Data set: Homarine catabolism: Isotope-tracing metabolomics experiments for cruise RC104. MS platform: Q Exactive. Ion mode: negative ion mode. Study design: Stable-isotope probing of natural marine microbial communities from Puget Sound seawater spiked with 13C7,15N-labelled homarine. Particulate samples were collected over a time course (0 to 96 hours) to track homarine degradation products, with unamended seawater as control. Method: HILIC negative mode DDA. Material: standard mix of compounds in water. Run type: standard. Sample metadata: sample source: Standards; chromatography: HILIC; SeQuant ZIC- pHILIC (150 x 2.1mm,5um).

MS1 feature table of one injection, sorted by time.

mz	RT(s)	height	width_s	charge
259.0949	1426	3.3e4	26	-
151.0377	1426	3.3e4	9	-
118.0134	1426	3.2e4	10	-
200.0935	1426	3.2e4	20	-
258.0996	1426	3.0e4	38	-
95.0319	1426	2.6e4	9	-
217.0840	1426	2.6e4	12	-
256.0840	1426	2.2e4	7	-
214.0728	1427	6.5e4	48	-
202.0617	1427	2.9e4	19	-
124.0223	1427	2.8e4	10	-
142.0499	1427	2.6e4	10	-
196.0358	1428	2.5e4	9	-
179.0647	1428	2.3e4	13	-
201.0413	1429	3.6e4	19	-
141.0407	1429	2.0e4	9	-
148.1122	1431	4.0e4	17	-
141.9653	1431	3.4e4	12	-
134.0430	1431	2.6e4	9	-
192.0520	1432	4.7e4	33	-
212.0172	1432	3.4e4	69	-
256.9108	1432	3.3e4	9	-
192.0602	1432	2.1e4	20	-
117.0293	1433	7.1e4	19	-
149.0711	1433	2.4e4	13	-
103.0388	1433	1.9e4	7	-
231.0520	1433	1.9e4	5	-
61.0361	1434	6.5e4	11	-
93.0200	1434	3.8e4	8	-
134.9601	1434	3.7e4	30	-
128.0536	1434	3.6e4	4	-
204.0410	1434	2.7e4	7	-
61.0028	1434	2.7e4	14	-
243.0998	1434	2.6e4	14	-
96.9960	1434	2.3e4	12	-
215.0681	1434	2.2e4	10	-
238.9483	1435	4.1e4	54	-
211.2804	1435	4.0e4	36	-
119.0432	1437	3.0e4	13	-
190.0809	1437	2.9e4	9	-
